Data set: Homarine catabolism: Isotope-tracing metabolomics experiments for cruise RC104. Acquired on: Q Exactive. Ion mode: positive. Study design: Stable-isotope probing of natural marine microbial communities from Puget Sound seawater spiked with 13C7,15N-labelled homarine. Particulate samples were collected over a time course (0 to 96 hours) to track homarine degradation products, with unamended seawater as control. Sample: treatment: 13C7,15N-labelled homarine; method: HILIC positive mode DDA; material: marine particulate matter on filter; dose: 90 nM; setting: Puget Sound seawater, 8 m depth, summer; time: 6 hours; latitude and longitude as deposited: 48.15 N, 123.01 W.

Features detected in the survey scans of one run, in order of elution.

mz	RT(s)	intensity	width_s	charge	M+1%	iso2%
281.9209	1408	1.3e4	71	-	-	-
303.9288	1408	9.8e3	56	-	-	-
160.0036	1408	7.5e3	8	-	-	-
145.0188	1410	2.5e4	115	-	-	-
148.9435	1410	1.5e4	39	-	-	-
259.9629	1410	1.4e4	19	-	-	-
99.0408	1410	1.4e4	42	-	-	-
228.2322	1410	1.1e4	27	-	-	-
184.0751	1410	9.9e3	29	-	-	-
176.0255	1410	9.2e3	42	-	-	-
576.8241	1410	7.4e3	10	-	-	-
99.1002	1410	6.8e3	27	-	-	-
167.0470	1411	3.9e4	75	-	-	-
142.0480	1411	1.2e4	49	-	-	-
149.0597	1411	7.3e3	29	-	-	-
132.9660	1413	3.4e4	39	-	-	-
131.0816	1413	2.2e4	62	-	-	-
156.9827	1413	2.1e4	16	-	-	-
200.0421	1413	9.4e3	16	-	-	-
254.9656	1413	8.5e3	24	-	-	-
184.0375	1413	7.9e3	12	-	-	-
136.0757	1413	7.4e3	12	-	-	-
182.0775	1414	4.5e4	61	-	-	-
83.0152	1414	2.4e4	78	-	-	-
186.9609	1414	1.5e4	76	-	-	-
202.9180	1414	1.1e4	16	-	-	-
178.9627	1414	1.1e4	29	-	-	-
200.0343	1414	1.1e4	47	-	-	-
119.0624	1414	6.8e3	17	-	-	-
159.0078	1415	4.5e4	57	-	-	-
170.9253	1415	2.8e4	58	-	-	-
172.9585	1415	2.6e4	36	-	-	-
178.9030	1415	1.3e4	49	-	-	-
305.9358	1415	1.2e4	38	-	-	-
194.9404	1415	1.2e4	52	-	-	-
81.5212	1415	9.3e3	46	-	-	-
181.9389	1415	8.9e3	23	-	-	-
96.0561	1415	8.1e3	54	-	-	-
258.9287	1415	8.0e3	17	-	-	-
142.1227	1415	7.6e3	17	-	-	-
143.0302	1417	5.2e4	63	-	-	-
102.0134	1417	3.9e4	80	-	-	-
95.0401	1417	2.4e4	50	-	-	-
174.0009	1417	1.9e4	94	-	-	-
151.0353	1417	1.7e4	67	-	-	-
97.0846	1417	1.4e4	93	-	-	-
263.9104	1417	1.3e4	52	-	-	-
215.1642	1417	9.3e3	16	-	-	-
98.0605	1417	7.9e3	16	-	-	-
88.0237	1417	7.7e3	20	-	-	-
238.9420	1417	7.2e3	16	-	-	-
154.9478	1418	5.2e4	125	1	13	20
117.1025	1418	1.1e4	245	-	-	-
151.0965	1418	9.6e3	27	-	-	-
183.0786	1418	6.9e3	11	-	-	-
261.9461	1419	3.3e4	57	-	-	-
236.0741	1419	2.8e4	38	-	-	-
232.1132	1419	1.1e4	29	-	-	-
167.0128	1419	1.1e4	77	-	-	-
361.8933	1419	8.8e3	19	-	-	-
173.0169	1419	8.0e3	21	-	-	-
236.9532	1419	7.6e3	26	-	-	-
151.1118	1421	1.1e4	38	-	-	-
170.0965	1421	9.0e3	16	-	-	-
155.1066	1421	8.6e3	25	-	-	-
145.0277	1421	8.4e3	16	-	-	-
109.1015	1421	7.6e3	11	-	-	-
174.9471	1422	2.2e4	75	-	-	-
254.9195	1422	1.1e4	58	-	-	-
289.9583	1422	7.9e3	8	-	-	-
236.8971	1423	4.4e4	42	-	-	-
84.0119	1423	3.5e4	70	-	-	-
135.1016	1423	1.6e4	36	-	-	-
222.9525	1423	1.4e4	42	-	-	-
349.9257	1423	8.5e3	11	-	-	-
192.9577	1423	8.4e3	27	-	-	-
200.9595	1423	6.8e3	7	-	-	-
244.9346	1425	3.1e4	23	-	-	-
96.0241	1425	2.5e4	46	-	-	-
304.9018	1425	1.7e4	16	-	-	-
97.0081	1425	1.5e4	38	-	-	-
218.9488	1425	1.3e4	31	-	-	-
405.8831	1425	1.3e4	37	-	-	-
218.9552	1425	1.0e4	24	-	-	-
343.8954	1425	8.7e3	13	-	-	-
240.9187	1425	8.4e3	12	-	-	-
277.9237	1425	8.3e3	26	-	-	-
119.9950	1425	7.8e3	26	-	-	-
260.9120	1426	6.3e4	20	1	16	14
198.9620	1426	3.3e4	97	-	-	-
214.9395	1426	2.3e4	31	-	-	-
302.8688	1426	2.2e4	18	-	-	-
137.0502	1426	2.0e4	70	-	-	-
119.0359	1426	1.5e4	51	-	-	-
288.9242	1426	1.3e4	19	-	-	-
238.9545	1426	1.1e4	19	-	-	-
226.0531	1426	9.4e3	35	-	-	-
453.8443	1426	9.3e3	27	-	-	-
300.9045	1427	2.6e4	10	-	-	-
264.9337	1427	2.0e4	15	-	-	-
117.9814	1427	1.4e4	50	-	-	-
101.0281	1427	1.3e4	58	-	-	-
125.0823	1427	1.1e4	46	-	-	-
138.9689	1427	9.3e3	10	-	-	-
181.1627	1427	8.2e3	17	-	-	-
344.8942	1427	8.1e3	7	-	-	-
142.0480	1427	7.9e3	10	-	-	-
284.9270	1429	3.4e4	13	1	32	29
280.9113	1429	2.4e4	18	-	-	-
134.0125	1429	1.5e4	36	-	-	-
368.8406	1429	1.4e4	10	-	-	-
327.9178	1429	1.4e4	17	-	-	-
264.9093	1429	1.1e4	49	-	-	-
366.8763	1429	1.1e4	10	-	-	-
346.8829	1429	8.3e3	8	-	-	-
326.8838	1430	3.6e4	13	-	-	-
392.8555	1430	3.1e4	10	-	-	-
350.8987	1430	1.8e4	10	-	-	-
434.8124	1430	1.7e4	11	-	-	-
436.8453	1430	1.2e4	14	-	-	-
137.0822	1430	1.1e4	10	-	-	-
89.0602	1430	1.1e4	99	-	-	-
160.9648	1430	1.0e4	7	-	-	-
432.8480	1430	8.1e3	7	-	-	-
540.7765	1430	6.9e3	5	-	-	-
458.8273	1431	2.3e4	12	-	-	-
159.0615	1431	1.9e4	39	-	-	-
101.0349	1431	1.7e4	17	-	-	-
564.7913	1431	1.6e4	6	-	-	-
399.8543	1431	1.4e4	9	-	-	-
474.8045	1431	1.3e4	9	-	-	-
233.1227	1431	1.2e4	13	-	-	-
126.0663	1431	1.1e4	5	-	-	-
416.8704	1431	1.1e4	13	-	-	-
149.0597	1431	9.9e3	13	-	-	-
73.0655	1431	7.4e3	10	-	-	-
144.9003	1433	9.9e3	8	-	-	-
498.8194	1433	7.3e3	7	-	-	-
169.1223	1434	8.8e3	27	-	-	-
89.0796	1435	1.8e4	174	-	-	-
710.8120	1435	1.1e4	8	-	-	-
136.9709	1435	1.1e4	25	-	-	-
156.0768	1435	1.1e4	8	-	-	-
163.0328	1436	6.8e4	39	-	-	-
78.9563	1436	6.0e4	17	-	-	-
132.1019	1436	5.5e4	7	-	-	-
73.0769	1436	2.6e4	14	-	-	-
170.0270	1436	2.0e4	35	-	-	-
100.0510	1436	1.4e4	39	-	-	-
152.1281	1436	1.3e4	11	-	-	-
160.0161	1436	1.1e4	12	-	-	-
92.0373	1438	2.4e4	17	-	-	-
69.0454	1438	1.8e4	22	-	-	-
195.0877	1438	1.5e4	39	-	-	-
112.0760	1438	1.5e4	283	-	-	-
83.0393	1438	1.4e4	18	-	-	-
808.7919	1438	1.1e4	9	-	-	-
140.0169	1439	3.4e4	19	-	-	-
142.0056	1439	3.2e4	22	-	-	-
766.8022	1439	2.6e4	6	-	-	-
124.0970	1439	2.5e4	27	-	-	-
713.8211	1439	1.8e4	10	-	-	-
96.0449	1439	1.6e4	26	-	-	-
71.0692	1439	1.5e4	28	-	-	-
214.0315	1439	1.4e4	32	-	-	-
123.0072	1440	6.4e4	20	-	-	-
62.9792	1440	2.9e4	5	-	-	-
180.9896	1440	2.3e4	14	-	-	-
205.9350	1440	2.0e4	8	-	-	-
819.7843	1440	1.3e4	9	-	-	-
83.5365	1441	2.8e4	10	-	-	-
184.9614	1441	2.7e4	10	-	-	-
131.1180	1441	2.7e4	53	-	-	-
118.1229	1441	2.4e4	16	-	-	-
175.0537	1441	2.0e4	15	-	-	-
214.1095	1442	4.6e4	16	-	-	-
77.0392	1442	4.1e4	18	-	-	-
114.9681	1442	3.4e4	19	-	-	-
129.0896	1442	2.6e4	4	-	-	-
142.9963	1442	2.5e4	27	-	-	-
671.8305	1442	2.0e4	11	-	-	-
139.9630	1442	1.9e4	12	-	-	-
116.0709	1442	1.9e4	43	-	-	-
88.0237	1442	1.6e4	13	-	-	-
75.0941	1442	1.4e4	60	-	-	-
234.1152	1442	1.3e4	24	-	-	-
107.0706	1443	2.6e4	43	-	-	-
62.9912	1443	1.9e4	5	-	-	-
112.0998	1443	1.5e4	95	-	-	-
126.1027	1444	6.8e4	20	-	-	-
86.0844	1444	5.9e4	15	-	-	-
122.0714	1444	3.5e4	4	-	-	-
117.0661	1444	2.7e4	25	-	-	-
304.2480	1444	2.6e4	41	-	-	-
130.0974	1444	2.2e4	15	-	-	-
90.0555	1444	2.2e4	12	-	-	-
145.0972	1445	5.9e4	68	-	-	-
228.9511	1445	5.0e4	12	-	-	-
77.0392	1445	4.2e4	4	-	-	-
94.0656	1445	3.8e4	458	-	-	-
226.9044	1445	3.1e4	5	-	-	-
99.0557	1445	2.9e4	16	-	-	-
112.0621	1445	2.9e4	70	-	-	-
89.0715	1445	2.4e4	13	-	-	-
166.9221	1445	2.3e4	9	-	-	-
180.9396	1446	6.8e4	24	-	-	-
165.0121	1446	3.5e4	13	-	-	-
179.0104	1447	3.3e4	17	-	-	-
161.9988	1448	4.9e4	17	-	-	-
140.0818	1448	4.7e4	15	-	-	-
160.9648	1448	4.3e4	10	-	-	-
292.8762	1448	3.8e4	15	-	-	-
115.0949	1448	3.7e4	11	-	-	-
206.9145	1448	2.7e4	8	-	-	-
79.0185	1448	2.0e4	15	-	-	-
608.7938	1449	2.7e4	10	-	-	-
214.9008	1449	2.4e4	21	-	-	-
215.0866	1450	6.5e4	28	-	-	-
710.8126	1450	3.9e4	11	-	-	-
234.0770	1450	3.4e4	19	-	-	-
125.0712	1450	3.2e4	11	-	-	-
142.0041	1450	3.1e4	28	-	-	-
216.0937	1451	6.5e4	35	-	-	-
374.8834	1451	5.3e4	18	-	-	-
91.0422	1451	3.6e4	61	-	-	-
117.1025	1451	3.1e4	14	-	-	-
542.8476	1451	2.9e4	7	-	-	-
378.8791	1452	5.4e4	14	-	-	-
604.8485	1452	4.8e4	20	-	-	-
77.0392	1452	4.5e4	24	-	-	-
245.0954	1452	3.9e4	53	-	-	-
391.2841	1452	3.6e4	83	-	-	-
214.9400	1452	3.5e4	5	-	-	-
458.8656	1453	4.9e4	22	-	-	-
110.0716	1453	4.8e4	18	-	-	-
250.9329	1453	4.4e4	18	-	-	-
312.8829	1453	3.5e4	18	-	-	-
626.8299	1453	3.3e4	13	-	-	-
103.5515	1453	2.0e4	7	-	-	-
480.8479	1454	4.8e4	19	-	-	-
128.9850	1454	3.2e4	9	-	-	-
206.9433	1455	6.8e4	22	-	-	-
118.0351	1455	3.8e4	5	-	-	-
62.9917	1455	2.8e4	12	-	-	-
290.8839	1456	5.0e4	28	-	-	-
586.7859	1456	4.2e4	8	-	-	-
229.9498	1456	4.1e4	20	-	-	-
62.9560	1456	3.3e4	6	-	-	-
159.0304	1457	6.8e4	38	-	-	-
128.9738	1458	5.9e4	15	-	-	-
332.9005	1458	5.3e4	15	-	-	-
184.9199	1458	4.9e4	21	-	-	-
286.9281	1459	5.3e4	21	-	-	-
728.8221	1459	5.0e4	7	-	-	-
128.8493	1460	5.4e4	12	-	-	-
103.0507	1460	5.2e4	14	-	-	-
564.8299	1460	5.1e4	19	-	-	-
113.0712	1461	5.1e4	24	-	-	-
128.9316	1462	6.3e4	14	-	-	-
91.0421	1462	4.2e4	10	-	-	-
84.9642	1463	3.6e4	15	-	-	-
94.5458	1464	5.9e4	32	-	-	-
128.9909	1464	4.7e4	8	-	-	-
426.8687	1465	6.2e4	12	-	-	-
332.9006	1466	6.4e4	6	-	-	-
233.9907	1467	6.3e4	10	-	-	-
636.7797	1467	5.1e4	20	-	-	-
180.9397	1467	6.8e4	8	-	-	-
128.9199	1468	5.0e4	4	-	-	-
254.9325	1468	4.9e4	9	-	-	-
124.0041	1469	4.2e4	5	-	-	-
823.7968	1471	7.0e4	6	-	-	-
864.8161	1471	6.5e4	36	-	-	-
480.8475	1473	6.7e4	6	-	-	-
228.9337	1473	6.3e4	4	-	-	-
110.0716	1473	4.4e4	7	-	-	-
766.8033	1473	3.8e4	9	-	-	-
554.8151	1473	5.7e4	11	-	-	-
382.8727	1475	6.6e4	6	-	-	-
95.0443	1475	5.9e4	10	-	-	-
86.0844	1476	6.7e4	22	-	-	-
594.8025	1476	5.4e4	8	-	-	-
615.8138	1476	6.7e4	22	-	-	-
117.0661	1476	6.0e4	4	-	-	-
519.8250	1478	5.9e4	10	-	-	-
234.7279	1478	5.0e4	13	-	-	-
62.8536	1478	4.2e4	8	-	-	-
62.0608	1479	3.9e4	12	-	-	-
278.1010	1480	4.5e4	8	-	-	-
529.3579	1481	6.9e4	9	-	-	-
453.8914	1482	5.6e4	7	-	-	-
169.5145	1482	4.0e4	8	-	-	-
128.8456	1482	3.8e4	6	-	-	-
94.0656	1482	6.8e4	11	-	-	-
477.8469	1483	6.1e4	8	-	-	-
678.8160	1483	6.0e4	3	-	-	-
808.7962	1484	5.1e4	9	-	-	-
209.9419	1485	5.8e4	14	-	-	-
65.0135	1486	6.0e4	20	-	-	-
159.0305	1486	6.0e4	5	-	-	-
736.8380	1487	5.1e4	5	-	-	-
382.8669	1487	5.0e4	13	-	-	-
84.9642	1487	4.2e4	18	-	-	-
531.8323	1489	5.8e4	7	-	-	-
636.7809	1492	4.5e4	5	-	-	-
